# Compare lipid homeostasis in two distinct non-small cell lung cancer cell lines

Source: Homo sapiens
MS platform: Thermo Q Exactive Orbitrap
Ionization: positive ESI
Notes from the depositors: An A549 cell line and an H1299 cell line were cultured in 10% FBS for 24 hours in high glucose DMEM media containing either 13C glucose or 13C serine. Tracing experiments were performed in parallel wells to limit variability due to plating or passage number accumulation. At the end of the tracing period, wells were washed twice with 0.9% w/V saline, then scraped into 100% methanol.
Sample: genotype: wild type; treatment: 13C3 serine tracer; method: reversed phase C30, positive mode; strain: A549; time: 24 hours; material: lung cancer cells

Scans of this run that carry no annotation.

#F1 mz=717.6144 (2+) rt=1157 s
'417.3450': 217 / '402.3550': 171 / '401.3510': 345 / '399.3341': 164 / '387.3440': 437 / '386.3409': 479 / '385.3287': 281 / '384.3257': 774 / '382.3079': 155 / '372.3247': 195 / '131.0853': 266 / '122.0961': 153 / '117.0697': 205 / '105.0698': 1000

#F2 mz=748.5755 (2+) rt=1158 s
'667.6019': 259 / '607.5546': 109 / '605.5506': 275 / '403.3587': 289 / '402.3550': 534 / '401.3523': 294 / '386.3322': 585 / '385.3286': 1000 / '384.3255': 503 / '356.3019': 158 / '131.0854': 179 / '117.0697': 169 / '105.0698': 250 / '95.0854': 120

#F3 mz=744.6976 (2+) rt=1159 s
'667.6096': 103 / '403.3673': 258 / '401.3520': 430 / '386.3409': 1000 / '384.3252': 837 / '355.2988': 115 / '145.1012': 72 / '131.0854': 101 / '122.0963': 87 / '117.0698': 120 / '105.0698': 533 / '60.0808': 151 / '60.0557': 71 / '59.0603': 80

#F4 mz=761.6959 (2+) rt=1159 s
'666.5974': 271 / '434.5122': 83 / '402.3548': 490 / '401.3523': 357 / '385.3289': 1000 / '384.3246': 783 / '356.3011': 103 / '355.2999': 84 / '184.0729': 507 / '131.0854': 193 / '117.0697': 117 / '105.0698': 142 / '60.0808': 123 / '60.0557': 159

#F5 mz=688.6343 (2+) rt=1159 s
'688.6393': 133 / '405.3738': 122 / '389.3484': 129 / '388.3482': 639 / '387.3438': 798 / '386.3364': 384 / '384.3257': 242 / '375.3347': 136 / '360.3170': 323 / '359.3125': 579 / '358.3096': 530 / '122.0962': 119 / '106.0732': 399 / '105.0698': 1000

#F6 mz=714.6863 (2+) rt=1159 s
'415.3751': 154 / '414.3723': 98 / '403.3674': 168 / '387.3452': 83 / '386.3410': 1000 / '385.3290': 90 / '384.3252': 95 / '131.0854': 42 / '122.0964': 57 / '105.0698': 561 / '74.0962': 84

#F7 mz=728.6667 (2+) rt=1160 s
'665.5982': 65 / '647.6282': 47 / '401.3524': 480 / '386.3415': 276 / '384.3259': 1000 / '382.3851': 75 / '367.3009': 57 / '355.2991': 95 / '145.1006': 82 / '131.0858': 168 / '122.0964': 45 / '117.0698': 123 / '105.0698': 393 / '95.0852': 43

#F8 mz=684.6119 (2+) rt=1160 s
'648.6373': 513 / '402.3547': 239 / '401.3521': 298 / '386.3406': 790 / '385.3287': 912 / '384.3251': 984 / '383.3893': 406 / '382.3858': 399 / '358.3088': 296 / '355.2989': 167 / '131.0854': 431 / '117.0699': 251 / '105.0698': 1000 / '100.1121': 354

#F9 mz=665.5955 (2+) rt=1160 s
'647.6435': 600 / '383.3988': 948 / '381.3831': 948 / '366.3719': 220 / '364.3566': 231 / '117.1384': 190 / '100.1119': 1000 / '83.0854': 49

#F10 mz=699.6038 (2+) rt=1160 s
'663.5814': 115 / '401.3517': 339 / '400.3572': 256 / '399.3353': 276 / '386.3388': 123 / '384.3247': 1000 / '382.3105': 330 / '355.2967': 128 / '289.6027': 104 / '131.0857': 178 / '122.0963': 150 / '117.0698': 222 / '105.0698': 712 / '58.0654': 113

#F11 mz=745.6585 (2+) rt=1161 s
'665.5945': 149 / '404.3710': 110 / '403.3684': 103 / '402.3555': 282 / '401.3552': 545 / '387.3441': 525 / '386.3409': 492 / '385.3278': 480 / '384.3257': 1000 / '131.0855': 119 / '122.0963': 112 / '106.0734': 101 / '105.0698': 594 / '60.0808': 124

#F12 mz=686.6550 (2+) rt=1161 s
'404.3715': 133 / '403.3673': 144 / '402.3560': 116 / '401.3520': 109 / '387.3443': 777 / '386.3410': 1000 / '385.3286': 381 / '384.3257': 258 / '375.3361': 82 / '358.3095': 454 / '131.0853': 136 / '122.0963': 135 / '106.0731': 107 / '105.0697': 966

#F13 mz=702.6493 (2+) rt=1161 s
'666.6004': 166 / '402.3552': 514 / '401.3521': 414 / '385.3289': 1000 / '384.3254': 907 / '375.3380': 75 / '358.3096': 330 / '356.3016': 137 / '355.2993': 126 / '145.1008': 96 / '131.0854': 226 / '117.0697': 210 / '106.0731': 65 / '105.0697': 450

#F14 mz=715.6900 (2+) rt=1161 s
'416.3823': 86 / '415.3736': 169 / '404.3709': 177 / '403.3656': 235 / '387.3445': 1000 / '386.3405': 989 / '385.3298': 81 / '384.3276': 153 / '122.0962': 80 / '117.0694': 77 / '106.0730': 197 / '105.0697': 726 / '91.9979': 114 / '74.0962': 125

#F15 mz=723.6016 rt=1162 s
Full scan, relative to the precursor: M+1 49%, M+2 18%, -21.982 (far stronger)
'723.5988': 1000 / '333.0946': 22 / '152.9248': 19 / '59.0603': 23 / '59.0491': 25

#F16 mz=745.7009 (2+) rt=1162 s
'665.5964': 106 / '404.3695': 124 / '403.3651': 128 / '402.3601': 215 / '401.3528': 577 / '387.3442': 527 / '386.3403': 482 / '385.3265': 406 / '384.3250': 1000 / '131.0855': 212 / '122.0963': 123 / '117.0697': 156 / '105.0697': 573 / '60.0809': 105

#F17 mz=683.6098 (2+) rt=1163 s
'647.6349': 966 / '401.3520': 268 / '384.3252': 828 / '383.3899': 670 / '382.3865': 1000 / '381.3833': 376 / '366.3640': 143 / '365.3587': 237 / '131.0853': 184 / '117.1384': 145 / '117.0697': 154 / '105.0698': 308 / '101.1152': 163 / '100.1119': 696

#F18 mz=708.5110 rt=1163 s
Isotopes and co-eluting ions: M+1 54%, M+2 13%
'663.4519': 63 / '607.3926': 326 / '551.3282': 518 / '495.2658': 1000 / '495.1997': 61 / '439.2044': 365 / '383.1396': 113 / '381.3818': 56 / '224.1589': 41 / '92.0089': 41 / '88.9842': 40

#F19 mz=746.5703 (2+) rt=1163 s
'665.5963': 170 / '401.3520': 591 / '384.3255': 1000 / '367.2992': 55 / '355.2986': 149 / '145.1010': 58 / '131.0854': 136 / '117.0697': 92 / '105.0698': 171

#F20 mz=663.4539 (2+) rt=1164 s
'652.7065': 56 / '645.6312': 184 / '607.3850': 82 / '551.3287': 443 / '495.2655': 1000 / '439.2033': 557 / '393.7931': 56 / '383.1396': 159 / '381.3842': 665 / '364.3566': 137 / '117.1384': 91 / '100.1120': 345 / '91.9918': 73 / '57.0700': 79

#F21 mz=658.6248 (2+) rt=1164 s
'402.3549': 108 / '401.3503': 77 / '386.3405': 432 / '385.3288': 342 / '384.3252': 194 / '376.3395': 90 / '375.3363': 160 / '359.3130': 608 / '358.3097': 1000 / '131.0859': 106 / '122.0961': 88 / '117.0697': 79 / '106.0728': 108 / '105.0697': 849

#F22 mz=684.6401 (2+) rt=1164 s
'648.6404': 264 / '403.3668': 137 / '402.3552': 165 / '401.3531': 243 / '386.3411': 1000 / '385.3293': 455 / '384.3250': 776 / '383.3902': 296 / '382.3858': 197 / '355.2985': 110 / '131.0856': 249 / '117.0697': 191 / '105.0699': 823 / '100.1120': 195

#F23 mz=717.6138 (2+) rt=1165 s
'417.3473': 224 / '404.3693': 188 / '401.3513': 357 / '399.3350': 189 / '387.3441': 585 / '386.3410': 411 / '385.3287': 377 / '384.3257': 941 / '382.3087': 209 / '372.3245': 256 / '131.0854': 268 / '122.0963': 188 / '117.0698': 179 / '105.0697': 1000

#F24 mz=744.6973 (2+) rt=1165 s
'667.6118': 121 / '403.3673': 260 / '401.3521': 437 / '400.3569': 89 / '386.3410': 1000 / '384.3253': 759 / '382.3086': 71 / '355.2982': 130 / '131.0853': 153 / '122.0963': 104 / '117.0696': 115 / '105.0697': 512 / '60.0810': 144 / '59.0605': 76

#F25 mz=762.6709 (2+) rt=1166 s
'681.5908': 59 / '663.5721': 45 / '417.3438': 86 / '401.3523': 144 / '399.3361': 97 / '386.3332': 56 / '385.3293': 61 / '384.3255': 257 / '382.3089': 49 / '184.0731': 1000 / '122.0960': 49 / '105.0696': 171 / '86.0963': 89 / '60.0809': 47

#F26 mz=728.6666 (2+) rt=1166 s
'665.5932': 80 / '647.6327': 84 / '403.3678': 75 / '401.3524': 360 / '386.3419': 248 / '384.3253': 1000 / '382.3854': 55 / '367.2973': 74 / '355.3001': 134 / '159.1171': 52 / '145.1011': 79 / '131.0851': 132 / '117.0697': 89 / '105.0698': 346

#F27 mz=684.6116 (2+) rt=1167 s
'648.6382': 405 / '402.3552': 114 / '401.3533': 184 / '386.3414': 971 / '385.3287': 660 / '384.3915': 133 / '384.3256': 1000 / '383.3904': 284 / '382.3867': 270 / '131.0852': 250 / '122.0962': 114 / '117.0698': 225 / '105.0697': 850 / '100.1121': 222

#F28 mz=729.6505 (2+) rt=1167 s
'693.6279': 90 / '429.3830': 220 / '412.3574': 523 / '402.3554': 165 / '401.3522': 505 / '387.3448': 86 / '386.3392': 290 / '385.3286': 411 / '384.3254': 1000 / '355.2988': 144 / '145.1009': 108 / '131.0853': 272 / '117.0698': 223 / '105.0698': 500

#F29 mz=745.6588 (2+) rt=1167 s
'665.5971': 154 / '404.3690': 112 / '403.3657': 131 / '402.3542': 224 / '401.3526': 685 / '387.3446': 638 / '386.3422': 470 / '385.3292': 417 / '384.3253': 1000 / '355.2973': 202 / '131.0850': 250 / '117.0695': 118 / '105.0698': 622 / '60.0808': 117

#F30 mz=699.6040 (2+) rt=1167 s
'663.5781': 171 / '417.3467': 166 / '401.3502': 301 / '400.3569': 211 / '399.3367': 251 / '386.3409': 132 / '384.3253': 999 / '382.3100': 353 / '355.2990': 170 / '187.1464': 105 / '131.0853': 277 / '122.0965': 157 / '117.0699': 206 / '105.0699': 1000

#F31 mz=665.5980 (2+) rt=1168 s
'647.6436': 684 / '383.3989': 1000 / '381.3829': 898 / '366.3728': 209 / '364.3567': 232 / '117.1385': 210 / '100.1119': 914 / '83.0853': 50

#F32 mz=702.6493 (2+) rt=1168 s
'666.6004': 125 / '402.3553': 441 / '401.3520': 362 / '385.3286': 1000 / '384.3254': 892 / '375.3358': 96 / '358.3099': 311 / '356.3023': 126 / '355.2990': 148 / '145.1006': 78 / '131.0854': 269 / '122.0962': 84 / '117.0697': 213 / '105.0698': 425

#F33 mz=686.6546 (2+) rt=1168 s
'404.3711': 113 / '403.3676': 152 / '402.3555': 159 / '401.3520': 102 / '387.3442': 946 / '386.3408': 1000 / '385.3288': 538 / '384.3253': 348 / '358.3094': 244 / '131.0853': 152 / '122.0961': 122 / '117.0696': 105 / '106.0732': 147 / '105.0697': 941

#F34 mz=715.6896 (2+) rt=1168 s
'416.3781': 52 / '415.3757': 86 / '414.3734': 50 / '404.3693': 151 / '403.3652': 120 / '398.3408': 59 / '387.3441': 1000 / '386.3409': 687 / '385.3299': 66 / '384.3260': 85 / '131.0849': 60 / '122.0963': 74 / '106.0731': 132 / '105.0697': 659

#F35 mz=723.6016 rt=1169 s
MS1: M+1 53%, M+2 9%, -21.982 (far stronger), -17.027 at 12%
'723.5988': 1000 / '538.6176': 29 / '389.7215': 26 / '387.1844': 23 / '271.7715': 25 / '59.0492': 27

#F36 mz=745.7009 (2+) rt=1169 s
'665.5975': 186 / '404.3701': 126 / '403.3693': 129 / '402.3548': 246 / '401.3531': 593 / '387.3450': 593 / '386.3415': 558 / '385.3284': 378 / '384.3249': 1000 / '355.2977': 182 / '131.0853': 166 / '117.0697': 128 / '105.0696': 609 / '60.0809': 171

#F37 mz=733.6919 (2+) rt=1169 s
'666.5964': 240 / '403.3593': 174 / '402.3543': 563 / '401.3524': 333 / '389.3509': 265 / '388.3478': 480 / '387.3437': 554 / '386.3352': 443 / '385.3282': 1000 / '384.3249': 780 / '131.0852': 318 / '117.0693': 174 / '106.0730': 230 / '105.0695': 500

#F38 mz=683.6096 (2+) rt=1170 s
'647.6346': 985 / '401.3527': 295 / '384.3254': 870 / '383.3896': 715 / '382.3863': 1000 / '381.3831': 447 / '366.3620': 147 / '365.3606': 275 / '355.2993': 142 / '131.0854': 206 / '117.0697': 155 / '105.0697': 305 / '101.1152': 198 / '100.1119': 661

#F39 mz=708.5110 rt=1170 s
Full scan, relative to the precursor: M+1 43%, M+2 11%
'663.4498': 98 / '607.3892': 322 / '551.3282': 469 / '495.2653': 1000 / '439.2045': 395 / '383.1406': 67 / '57.0700': 46

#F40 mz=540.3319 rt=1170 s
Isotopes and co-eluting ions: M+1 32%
'272.5610': 1000 / '144.2769': 828 / '123.3279': 771 / '118.3536': 826 / '77.5580': 783 / '67.3940': 729 / '60.1931': 652 / '59.9858': 685 / '56.8796': 708

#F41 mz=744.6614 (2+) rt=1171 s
'667.6104': 78 / '663.5811': 69 / '403.3680': 289 / '401.3522': 494 / '400.3567': 83 / '399.3367': 97 / '386.3409': 1000 / '384.3255': 834 / '355.2992': 130 / '131.0858': 178 / '122.0965': 114 / '117.0698': 90 / '105.0697': 520 / '60.0808': 158

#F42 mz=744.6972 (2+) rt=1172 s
'667.6062': 81 / '403.3682': 234 / '401.3523': 363 / '400.3557': 108 / '399.3368': 70 / '386.3408': 1000 / '384.3250': 873 / '382.3094': 69 / '355.2986': 105 / '131.0851': 129 / '117.0697': 87 / '105.0697': 518 / '60.0808': 152 / '59.0604': 76

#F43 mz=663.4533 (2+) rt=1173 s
'645.6287': 264 / '607.3892': 93 / '567.2930': 61 / '551.3264': 339 / '530.0184': 57 / '495.2645': 1000 / '439.2023': 703 / '383.1390': 192 / '381.3820': 830 / '364.3558': 245 / '327.0786': 94 / '117.1383': 81 / '100.1118': 409 / '57.0700': 65

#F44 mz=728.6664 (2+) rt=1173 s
'665.5945': 118 / '647.6308': 54 / '401.3509': 408 / '386.3411': 293 / '385.3297': 43 / '384.3252': 1000 / '381.3844': 46 / '367.2990': 68 / '355.2998': 165 / '145.1010': 59 / '131.0854': 175 / '117.0698': 135 / '105.0696': 296

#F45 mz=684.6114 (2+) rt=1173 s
'648.6358': 499 / '402.3534': 174 / '401.3502': 276 / '386.3406': 493 / '385.3290': 814 / '384.3910': 130 / '384.3252': 1000 / '383.3900': 405 / '382.3873': 367 / '131.0854': 189 / '117.0698': 203 / '105.0698': 597 / '101.1156': 140 / '100.1121': 293

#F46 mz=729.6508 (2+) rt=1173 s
'429.3833': 215 / '412.3575': 452 / '402.3580': 191 / '401.3521': 409 / '386.3401': 329 / '385.3276': 355 / '384.3251': 1000 / '383.3300': 90 / '355.2971': 113 / '159.1161': 80 / '145.1012': 92 / '131.0851': 258 / '117.0695': 187 / '105.0697': 505

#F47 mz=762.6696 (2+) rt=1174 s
'663.5784': 130 / '417.3447': 267 / '403.3606': 99 / '402.3567': 155 / '401.3521': 246 / '399.3338': 164 / '386.3305': 114 / '385.3282': 227 / '384.3254': 563 / '382.3078': 162 / '372.3261': 198 / '184.0731': 1000 / '131.0855': 109 / '105.0699': 534

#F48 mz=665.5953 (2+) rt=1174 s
'647.6436': 646 / '383.3987': 971 / '381.3830': 967 / '366.3722': 209 / '364.3565': 235 / '117.1384': 204 / '100.1119': 1000 / '83.0854': 40

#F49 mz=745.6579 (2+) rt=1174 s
'665.5956': 143 / '403.3654': 114 / '402.3544': 163 / '401.3531': 566 / '387.3430': 524 / '386.3398': 410 / '385.3289': 497 / '384.3251': 1000 / '355.2988': 118 / '131.0855': 174 / '117.0697': 131 / '106.0730': 104 / '105.0696': 552 / '60.0809': 130

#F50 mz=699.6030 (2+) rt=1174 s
'681.5954': 111 / '417.3426': 127 / '401.3522': 483 / '400.3555': 333 / '399.3362': 389 / '384.3256': 1000 / '382.3108': 386 / '365.2821': 118 / '355.2994': 179 / '145.1006': 160 / '143.0850': 113 / '131.0853': 324 / '117.0698': 174 / '105.0697': 907

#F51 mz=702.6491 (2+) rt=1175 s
'666.5997': 170 / '402.3552': 463 / '401.3521': 362 / '385.3287': 1000 / '384.3252': 875 / '375.3353': 83 / '358.3095': 286 / '356.3022': 105 / '355.2986': 141 / '145.1008': 88 / '131.0854': 208 / '117.0698': 250 / '106.0730': 78 / '105.0697': 410

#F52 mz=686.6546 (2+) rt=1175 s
'404.3707': 150 / '403.3683': 134 / '402.3558': 155 / '401.3517': 122 / '387.3446': 963 / '386.3411': 994 / '385.3287': 529 / '384.3253': 349 / '358.3096': 240 / '131.0854': 151 / '122.0965': 97 / '117.0696': 130 / '106.0731': 158 / '105.0697': 1000

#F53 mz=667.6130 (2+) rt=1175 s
'649.6504': 391 / '386.3410': 1000 / '385.4059': 270 / '384.4012': 339 / '384.3253': 443 / '383.3940': 347 / '382.3859': 318 / '381.3827': 128 / '131.0855': 164 / '117.1383': 117 / '117.0695': 116 / '105.0698': 816 / '101.1153': 134 / '100.1119': 558

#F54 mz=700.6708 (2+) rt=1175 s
'403.3690': 215 / '401.3533': 123 / '400.3575': 71 / '389.3510': 150 / '386.3413': 1000 / '385.3281': 195 / '384.3265': 283 / '383.3141': 99 / '382.3094': 87 / '372.3258': 612 / '358.3097': 190 / '131.0855': 93 / '122.0961': 155 / '105.0697': 981

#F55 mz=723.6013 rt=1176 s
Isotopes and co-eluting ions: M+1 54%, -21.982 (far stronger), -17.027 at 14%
'723.5998': 1000 / '389.7531': 20 / '358.9569': 23 / '273.7441': 20 / '205.8131': 21 / '91.9916': 36 / '59.0494': 18

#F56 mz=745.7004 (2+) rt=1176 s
'665.5941': 167 / '403.3673': 87 / '402.3554': 210 / '401.3532': 524 / '387.3452': 453 / '386.3407': 392 / '385.3284': 340 / '384.3253': 1000 / '355.2980': 156 / '131.0854': 98 / '122.0963': 78 / '117.0698': 114 / '105.0698': 456 / '60.0809': 137

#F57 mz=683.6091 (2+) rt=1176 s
'647.6348': 1000 / '401.3515': 280 / '384.3253': 985 / '383.3896': 696 / '382.3864': 982 / '381.3832': 488 / '366.3641': 152 / '365.3595': 214 / '355.2986': 178 / '131.0852': 236 / '117.0697': 157 / '105.0698': 310 / '101.1152': 182 / '100.1119': 678

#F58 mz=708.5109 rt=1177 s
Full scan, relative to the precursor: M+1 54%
'694.6984': 42 / '663.4492': 75 / '607.3925': 345 / '551.3279': 583 / '495.2649': 1000 / '439.2027': 305 / '383.3985': 47 / '383.1398': 78 / '215.2319': 43

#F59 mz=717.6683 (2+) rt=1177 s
'417.3466': 215 / '402.3556': 179 / '401.3517': 365 / '399.3379': 254 / '387.3445': 703 / '386.3402': 449 / '385.3297': 392 / '384.3255': 924 / '382.3089': 178 / '372.3240': 217 / '131.0853': 275 / '122.0961': 197 / '117.0698': 201 / '105.0697': 1000

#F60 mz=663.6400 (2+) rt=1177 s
'645.6281': 277 / '607.3854': 87 / '551.3284': 388 / '495.2658': 1000 / '495.1983': 85 / '439.2022': 480 / '383.1401': 149 / '381.3825': 851 / '364.3568': 129 / '143.9823': 58 / '117.1381': 129 / '100.1120': 507 / '91.9907': 76 / '88.9153': 56

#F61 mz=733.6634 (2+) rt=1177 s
'666.5974': 167 / '403.3609': 121 / '402.3541': 441 / '401.3515': 192 / '389.3502': 176 / '388.3479': 340 / '387.3410': 437 / '386.3349': 293 / '385.3286': 1000 / '384.3256': 542 / '131.0855': 163 / '117.0699': 125 / '106.0731': 177 / '105.0698': 458

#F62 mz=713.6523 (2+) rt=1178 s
'431.3979': 87 / '414.3722': 1000 / '412.3554': 50 / '401.3527': 134 / '387.3445': 191 / '386.3403': 189 / '385.3287': 64 / '384.3255': 521 / '355.3002': 67 / '145.1004': 60 / '131.0853': 172 / '122.0965': 83 / '117.0697': 129 / '105.0698': 645

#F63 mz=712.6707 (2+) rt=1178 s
'649.6480': 105 / '643.2806': 61 / '403.3666': 184 / '401.3512': 177 / '386.3408': 1000 / '384.3986': 59 / '384.3265': 550 / '382.3836': 69 / '381.3858': 68 / '355.2990': 87 / '131.0855': 80 / '105.0698': 476 / '100.1118': 61 / '91.9916': 75

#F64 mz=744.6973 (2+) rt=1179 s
'403.3683': 254 / '401.3519': 400 / '400.3577': 89 / '399.3360': 87 / '386.3409': 1000 / '384.3256': 755 / '382.3106': 94 / '355.2980': 105 / '131.0852': 133 / '122.0963': 84 / '117.0697': 115 / '105.0698': 512 / '60.0808': 168 / '59.0605': 89

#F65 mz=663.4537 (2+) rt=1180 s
'645.6276': 260 / '607.3880': 127 / '551.3300': 363 / '495.2657': 1000 / '439.2025': 628 / '383.1405': 213 / '381.3832': 731 / '364.3575': 104 / '271.8775': 44 / '190.9177': 44 / '117.1385': 94 / '100.1122': 375 / '88.9819': 44 / '57.0700': 93

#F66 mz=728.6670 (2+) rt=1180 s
'665.5922': 90 / '647.6298': 54 / '401.3528': 507 / '386.3409': 359 / '384.3253': 1000 / '355.2983': 92 / '145.1011': 53 / '131.0854': 105 / '122.0963': 55 / '117.0698': 97 / '105.0697': 380 / '60.0809': 46

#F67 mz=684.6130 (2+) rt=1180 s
'648.6356': 570 / '402.3559': 355 / '401.3510': 266 / '386.3418': 449 / '385.3285': 867 / '384.3933': 294 / '384.3253': 1000 / '383.3897': 468 / '382.3871': 535 / '131.0853': 280 / '117.0696': 204 / '105.0696': 746 / '101.1152': 170 / '100.1118': 391

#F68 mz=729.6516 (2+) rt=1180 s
'429.3860': 247 / '412.3565': 590 / '402.3560': 140 / '401.3526': 457 / '387.3442': 138 / '386.3406': 500 / '385.3294': 556 / '384.3252': 1000 / '355.2988': 129 / '145.1010': 121 / '131.0851': 370 / '122.0963': 109 / '117.0695': 258 / '105.0697': 668

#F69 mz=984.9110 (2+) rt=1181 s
'666.5997': 140 / '639.5826': 133 / '402.3558': 238 / '401.3517': 582 / '385.3288': 426 / '384.3254': 1000 / '375.3364': 205 / '358.3095': 610 / '355.2983': 147 / '145.1012': 63 / '131.0852': 181 / '122.0963': 62 / '117.0697': 132 / '105.0697': 362

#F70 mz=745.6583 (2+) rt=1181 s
'668.6136': 93 / '665.5929': 136 / '404.3701': 94 / '402.3546': 190 / '401.3525': 617 / '387.3440': 469 / '386.3411': 514 / '385.3289': 421 / '384.3250': 1000 / '355.2988': 170 / '131.0854': 193 / '122.0964': 122 / '105.0699': 559 / '60.0808': 98

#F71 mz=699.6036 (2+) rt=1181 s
'417.3418': 174 / '401.3531': 424 / '400.3586': 177 / '399.3365': 229 / '386.3387': 86 / '384.3255': 1000 / '382.3078': 366 / '355.3003': 93 / '131.0852': 303 / '122.0962': 224 / '117.0698': 180 / '105.0699': 694 / '95.0857': 105 / '68.0975': 87

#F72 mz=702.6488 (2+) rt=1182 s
'666.5988': 130 / '402.3553': 413 / '401.3518': 388 / '385.3286': 1000 / '384.3253': 891 / '375.3346': 79 / '358.3098': 274 / '356.3019': 164 / '355.2991': 122 / '145.1013': 82 / '132.0889': 59 / '131.0852': 234 / '117.0697': 182 / '105.0697': 451

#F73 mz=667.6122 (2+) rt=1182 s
'649.6517': 594 / '386.3407': 1000 / '385.4060': 202 / '384.4017': 399 / '384.3255': 548 / '383.3943': 382 / '382.3871': 383 / '381.3845': 218 / '131.0854': 140 / '117.1383': 124 / '117.0697': 126 / '105.0696': 865 / '101.1152': 159 / '100.1119': 677

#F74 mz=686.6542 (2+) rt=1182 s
'404.3721': 136 / '403.3675': 168 / '402.3549': 137 / '401.3501': 101 / '387.3442': 911 / '386.3409': 1000 / '385.3281': 466 / '384.3258': 367 / '358.3097': 185 / '131.0852': 170 / '122.0961': 99 / '117.0696': 132 / '106.0729': 197 / '105.0697': 988

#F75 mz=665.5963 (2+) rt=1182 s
'647.6437': 688 / '383.3986': 1000 / '381.3830': 962 / '366.3721': 243 / '364.3568': 216 / '117.1384': 212 / '100.1119': 938

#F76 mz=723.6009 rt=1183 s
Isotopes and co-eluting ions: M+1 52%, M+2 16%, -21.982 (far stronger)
'723.5994': 1000 / '102.9353': 20 / '72.0174': 19 / '67.9606': 17 / '59.0606': 25

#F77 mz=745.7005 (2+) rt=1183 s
'668.6107': 105 / '404.3720': 126 / '402.3556': 251 / '401.3543': 519 / '387.3446': 427 / '386.3408': 371 / '385.3289': 350 / '384.3251': 1000 / '355.2990': 178 / '131.0855': 202 / '122.0956': 101 / '117.0695': 103 / '105.0699': 475 / '60.0810': 111

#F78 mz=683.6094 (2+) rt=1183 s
'647.6347': 974 / '401.3519': 302 / '384.3253': 1000 / '383.3899': 665 / '382.3861': 909 / '381.3829': 455 / '366.3636': 137 / '365.3596': 240 / '355.2991': 155 / '131.0853': 187 / '117.0699': 141 / '105.0698': 278 / '101.1153': 199 / '100.1119': 688

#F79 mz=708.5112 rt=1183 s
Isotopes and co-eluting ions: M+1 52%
'663.4499': 116 / '607.3879': 353 / '551.3269': 561 / '549.6902': 45 / '549.1536': 47 / '495.2648': 1000 / '439.2026': 328 / '357.9558': 42 / '356.3589': 46 / '277.0332': 46 / '179.8373': 42 / '64.9361': 41

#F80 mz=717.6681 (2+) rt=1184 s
'417.3453': 249 / '404.3702': 157 / '402.3560': 148 / '401.3517': 336 / '399.3372': 257 / '387.3444': 635 / '386.3395': 363 / '385.3286': 319 / '384.3251': 922 / '382.3092': 145 / '372.3248': 237 / '131.0852': 215 / '117.0698': 167 / '105.0697': 1000

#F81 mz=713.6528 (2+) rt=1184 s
'431.3993': 106 / '414.3724': 1000 / '412.3554': 89 / '401.3512': 239 / '387.3431': 123 / '386.3408': 270 / '384.3246': 562 / '355.2988': 83 / '145.1010': 43 / '131.0855': 131 / '122.0960': 103 / '117.0696': 108 / '105.0697': 778 / '95.0852': 49

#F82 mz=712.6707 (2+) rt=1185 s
'634.1192': 68 / '431.2231': 74 / '403.3676': 156 / '401.3520': 119 / '386.3417': 1000 / '384.3229': 397 / '381.3800': 76 / '252.1146': 64 / '131.0860': 96 / '122.0960': 93 / '117.0697': 81 / '105.0696': 521 / '103.2672': 62 / '100.1121': 97

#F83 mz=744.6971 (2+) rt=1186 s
'667.6080': 101 / '403.3681': 275 / '401.3521': 437 / '400.3583': 73 / '386.3410': 1000 / '384.3257': 846 / '382.3094': 69 / '355.2990': 95 / '131.0853': 146 / '122.0963': 120 / '117.0698': 110 / '105.0697': 621 / '60.0808': 178 / '59.0604': 94

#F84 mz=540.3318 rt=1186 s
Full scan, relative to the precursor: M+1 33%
'483.0784': 1000 / '340.6685': 812 / '340.1854': 793 / '325.7549': 883 / '188.0193': 759

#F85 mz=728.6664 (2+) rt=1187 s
'665.5975': 63 / '647.6336': 70 / '403.3650': 73 / '401.3517': 421 / '386.3408': 457 / '384.3249': 1000 / '383.3914': 65 / '382.3878': 56 / '367.2988': 70 / '355.2982': 147 / '131.0852': 197 / '122.0963': 62 / '117.0695': 137 / '105.0697': 426

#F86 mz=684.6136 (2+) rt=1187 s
'648.6349': 429 / '402.3564': 302 / '401.3511': 237 / '386.3417': 288 / '385.3283': 1000 / '384.3923': 193 / '384.3256': 781 / '383.3883': 412 / '382.3865': 406 / '356.3012': 152 / '131.0854': 216 / '117.0696': 202 / '105.0696': 593 / '100.1119': 336

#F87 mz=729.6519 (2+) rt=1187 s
'429.3845': 195 / '412.3568': 583 / '403.3685': 83 / '402.3553': 142 / '401.3511': 427 / '387.3434': 156 / '386.3399': 483 / '385.3292': 442 / '384.3250': 1000 / '355.2982': 122 / '145.1008': 91 / '131.0854': 321 / '117.0697': 229 / '105.0697': 561

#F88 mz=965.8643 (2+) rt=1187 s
'647.6337': 184 / '646.6253': 161 / '645.6265': 93 / '401.3521': 354 / '384.3252': 1000 / '383.3887': 95 / '382.3860': 243 / '381.3833': 197 / '365.3590': 77 / '355.2982': 115 / '131.0854': 146 / '117.0695': 134 / '105.0698': 209 / '100.1120': 173

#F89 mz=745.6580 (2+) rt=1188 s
'665.5966': 105 / '404.3713': 156 / '403.3671': 88 / '402.3547': 170 / '401.3524': 552 / '387.3449': 562 / '386.3408': 411 / '385.3278': 417 / '384.3253': 1000 / '355.2983': 152 / '131.0857': 163 / '117.0696': 155 / '105.0698': 447 / '60.0808': 145

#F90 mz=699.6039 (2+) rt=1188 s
'675.3486': 103 / '663.5754': 170 / '417.3447': 158 / '401.3529': 413 / '400.3565': 254 / '399.3366': 252 / '384.3253': 1000 / '382.3094': 307 / '187.1482': 109 / '145.1012': 127 / '131.0855': 290 / '122.0966': 154 / '117.0696': 178 / '105.0696': 702

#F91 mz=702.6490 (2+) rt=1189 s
'666.6003': 141 / '402.3555': 367 / '401.3519': 341 / '385.3286': 1000 / '384.3253': 917 / '375.3370': 76 / '358.3093': 278 / '356.3018': 134 / '355.2991': 123 / '145.1008': 91 / '132.0891': 68 / '131.0853': 255 / '117.0699': 180 / '105.0697': 407
